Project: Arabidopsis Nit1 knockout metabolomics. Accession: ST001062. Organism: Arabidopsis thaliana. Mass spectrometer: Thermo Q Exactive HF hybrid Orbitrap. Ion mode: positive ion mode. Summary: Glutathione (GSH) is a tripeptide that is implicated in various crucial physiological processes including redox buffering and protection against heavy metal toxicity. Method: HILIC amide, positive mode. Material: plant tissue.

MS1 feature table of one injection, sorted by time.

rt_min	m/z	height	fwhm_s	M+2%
7.65	211.0692	1.4e6	4	-
7.65	424.0404	1.3e6	6	-
7.65	117.6140	1.1e6	5	-
7.65	114.5576	9.7e5	5	-
7.65	257.1170	9.3e5	6	-
7.65	158.0926	5.6e6	4	-
7.65	532.1679	5.1e6	3	-
7.65	86.0602	5.0e6	3	-
7.65	315.1224	2.6e6	3	-
7.65	146.0567	2.4e6	4	-
7.65	342.1048	1.7e6	3	-
7.65	364.0864	8.8e5	3	-
7.66	250.0149	2.7e6	4	-
7.66	414.1050	2.1e6	3	-
7.66	346.0961	1.0e6	2	-
7.67	198.0975	2.7e6	5	-
7.67	218.0462	1.2e6	4	-
7.67	225.0761	8.5e5	3	-
7.67	175.1406	4.7e6	2	-
7.67	80.2772	9.5e5	3	-
7.68	163.0901	6.9e6	7	-
7.68	263.0741	5.0e6	2	-
7.68	316.1607	3.9e6	5	-
7.68	444.1152	3.3e6	2	-
7.68	147.0631	2.6e6	6	-
7.68	154.1557	2.6e6	2	-
7.68	61.0109	2.3e6	7	-
7.68	66.1157	2.0e6	2	-
7.68	512.2068	1.4e6	2	-
7.68	68.1299	1.2e6	2	-
7.68	149.0745	1.2e6	6	-
7.68	488.1416	1.1e6	2	-
7.68	299.1342	1.0e6	5	-
7.68	155.5004	9.5e5	2	-
7.68	209.0189	9.3e5	2	-
7.68	150.8689	9.1e5	2	-
7.69	74.0966	6.5e6	4	-
7.69	187.0369	3.1e6	3	-
7.69	113.0000	1.7e6	2	-
7.69	229.0323	1.7e6	3	-
7.69	225.0850	1.3e6	2	-
7.69	100.0758	7.5e6	17	-
7.69	160.0970	5.0e6	6	-
7.69	218.1025	2.5e6	7	-
7.69	370.1713	1.9e6	2	-
7.69	119.0897	1.8e6	3	-
7.69	69.2709	1.2e6	2	-
7.69	113.1075	1.1e6	9	-
7.69	102.1279	1.1e6	48	-
7.69	101.0599	1.0e6	5	-
7.69	128.0708	9.3e5	12	-
7.69	161.0381	8.6e5	2	-
7.70	407.0988	7.8e6	2	-
7.70	272.1344	7.3e6	2	-
7.70	300.1658	6.2e6	2	-
7.70	491.1642	5.9e6	2	-
7.70	302.1351	5.2e6	3	-
7.70	255.1078	5.2e6	2	-
7.70	385.1173	5.0e6	2	-
7.70	261.1160	4.8e6	2	-
7.70	101.0421	4.7e6	9	-
7.70	191.1215	4.6e6	7	-
7.70	423.0727	3.5e6	2	-
7.70	531.1902	3.0e6	2	-
7.70	305.1424	2.6e6	2	-
7.70	159.0766	1.8e6	5	-
7.70	507.1382	1.8e6	1	-
7.70	118.0652	1.6e6	6	-
7.70	190.1076	1.5e6	8	-
7.70	315.0989	1.3e6	2	-
7.70	335.1607	1.2e6	2	-
7.70	430.1745	1.2e6	2	-
7.70	149.0629	1.1e6	6	-
7.70	193.0710	1.1e6	3	-
7.70	163.0603	1.0e6	2	-
7.70	143.0817	1.0e6	2	-
7.70	184.0196	9.6e5	6	-
7.70	575.2164	9.1e5	2	-
7.70	391.1219	9.0e5	3	-
7.70	285.0399	8.8e5	2	-
7.71	228.1081	7.3e6	3	-
7.71	217.0896	2.2e6	2	-
7.71	210.0975	1.3e6	4	-
7.71	176.0920	9.4e5	4	-
7.71	255.1455	9.3e5	2	-
7.71	146.0724	9.0e5	5	-
7.71	175.1080	6.4e6	2	-
7.71	214.1020	8.5e5	16	-
7.72	384.1155	7.4e6	2	-
7.72	249.0374	7.0e6	4	7
7.72	349.1107	2.0e6	4	-
7.72	228.1710	1.2e6	3	-
7.72	279.0479	9.0e5	2	-
7.73	325.1398	8.0e6	2	-
7.73	333.1160	3.7e6	4	-
7.73	154.0976	3.1e6	3	-
7.73	194.1026	2.3e6	7	-
7.73	206.1026	1.7e6	3	-
7.73	219.1342	1.6e6	3	-
7.73	240.2074	1.4e6	3	-
